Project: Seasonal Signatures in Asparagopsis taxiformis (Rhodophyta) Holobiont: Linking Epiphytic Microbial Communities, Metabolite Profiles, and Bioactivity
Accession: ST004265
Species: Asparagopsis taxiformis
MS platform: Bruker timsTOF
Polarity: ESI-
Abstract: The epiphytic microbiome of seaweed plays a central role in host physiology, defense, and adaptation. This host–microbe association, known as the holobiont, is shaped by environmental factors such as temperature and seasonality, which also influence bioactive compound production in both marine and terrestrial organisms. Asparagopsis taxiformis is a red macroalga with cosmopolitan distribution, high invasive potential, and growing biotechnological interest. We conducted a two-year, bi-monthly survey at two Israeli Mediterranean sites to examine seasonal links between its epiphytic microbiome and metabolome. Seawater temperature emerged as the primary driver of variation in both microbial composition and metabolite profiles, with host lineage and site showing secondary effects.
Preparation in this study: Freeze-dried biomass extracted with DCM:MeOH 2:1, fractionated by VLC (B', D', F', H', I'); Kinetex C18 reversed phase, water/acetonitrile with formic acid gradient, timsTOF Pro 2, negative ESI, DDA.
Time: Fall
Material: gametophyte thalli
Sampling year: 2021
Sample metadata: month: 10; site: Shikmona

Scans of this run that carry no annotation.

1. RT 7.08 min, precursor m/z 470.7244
470.7246	79
126.9047	100

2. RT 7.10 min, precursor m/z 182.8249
182.8242	100

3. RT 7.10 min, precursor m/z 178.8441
178.8441	100

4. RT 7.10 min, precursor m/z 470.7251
470.7208	99
126.9063	100

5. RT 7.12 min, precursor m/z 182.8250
182.8236	89
100.9247	100

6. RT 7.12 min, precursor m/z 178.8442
178.8440	100

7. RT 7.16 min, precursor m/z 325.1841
325.1844	100

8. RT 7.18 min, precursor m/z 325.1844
325.1850	100

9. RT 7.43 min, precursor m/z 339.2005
339.2001	100

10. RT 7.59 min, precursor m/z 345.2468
345.2480	100
298.2465	7
297.2433	29
231.1436	6
203.1095	26
199.1297	5
171.1015	9

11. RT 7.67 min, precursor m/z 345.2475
345.2471	100
298.2476	13
297.2414	42
231.1435	10
203.1115	26
199.1341	7
173.1349	8
171.1006	16

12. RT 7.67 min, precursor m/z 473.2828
473.4064	16
473.2832	100

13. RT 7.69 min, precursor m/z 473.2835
473.2839	100
126.9052	38

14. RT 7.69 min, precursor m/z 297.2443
297.2465	86
221.0648	100

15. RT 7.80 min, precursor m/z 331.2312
331.2314	100
137.0636	18

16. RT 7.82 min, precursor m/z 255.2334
255.2331	100

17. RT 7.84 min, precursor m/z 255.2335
255.2333	100

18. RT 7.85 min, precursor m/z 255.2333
255.2338	100

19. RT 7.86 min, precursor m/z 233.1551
233.1543	100

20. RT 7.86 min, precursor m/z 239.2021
221.0672	100

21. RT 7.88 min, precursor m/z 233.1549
233.1543	100

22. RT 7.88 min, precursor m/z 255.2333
255.2334	100

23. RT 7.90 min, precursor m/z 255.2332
255.2329	100

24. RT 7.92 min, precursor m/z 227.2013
227.2016	100
126.9058	19

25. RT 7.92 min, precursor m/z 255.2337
255.2337	100

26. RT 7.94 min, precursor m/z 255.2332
255.2337	100

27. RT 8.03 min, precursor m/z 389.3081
314.5856	31
227.2018	100

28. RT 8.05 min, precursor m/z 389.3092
331.2299	45
227.2058	100
164.0340	47
126.9056	54

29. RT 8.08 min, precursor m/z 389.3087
227.2003	100
211.1125	89

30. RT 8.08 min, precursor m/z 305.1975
305.1990	100
290.1679	25
289.1657	84
220.0907	28
219.0879	98

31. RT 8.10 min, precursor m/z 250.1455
250.1450	100

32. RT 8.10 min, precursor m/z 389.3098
186.2050	100

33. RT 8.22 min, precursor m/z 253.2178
253.2147	100

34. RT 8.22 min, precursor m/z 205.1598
205.1594	100

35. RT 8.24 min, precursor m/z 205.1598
205.1600	100
189.1288	3

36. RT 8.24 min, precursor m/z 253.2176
253.2147	100

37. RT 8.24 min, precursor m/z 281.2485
281.2486	100
112.9793	18

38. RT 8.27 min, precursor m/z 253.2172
253.2182	100

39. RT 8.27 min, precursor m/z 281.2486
281.2477	100

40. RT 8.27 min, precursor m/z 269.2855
267.2681	100

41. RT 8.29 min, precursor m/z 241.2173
241.2179	100

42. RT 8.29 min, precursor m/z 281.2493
281.2484	100
281.2274	9

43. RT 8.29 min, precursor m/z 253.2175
253.2173	100
235.2067	5

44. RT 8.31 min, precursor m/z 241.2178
241.2181	100

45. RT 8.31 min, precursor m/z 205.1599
205.1600	100
189.1271	3

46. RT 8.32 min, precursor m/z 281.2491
281.2480	100

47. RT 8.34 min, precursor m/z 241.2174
241.2170	100
222.0696	7

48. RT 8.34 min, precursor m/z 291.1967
291.1957	100

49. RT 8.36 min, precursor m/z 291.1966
291.1979	100

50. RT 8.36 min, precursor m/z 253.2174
253.2170	100
207.1631	5

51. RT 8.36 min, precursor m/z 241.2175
241.2160	100
103.7109	10
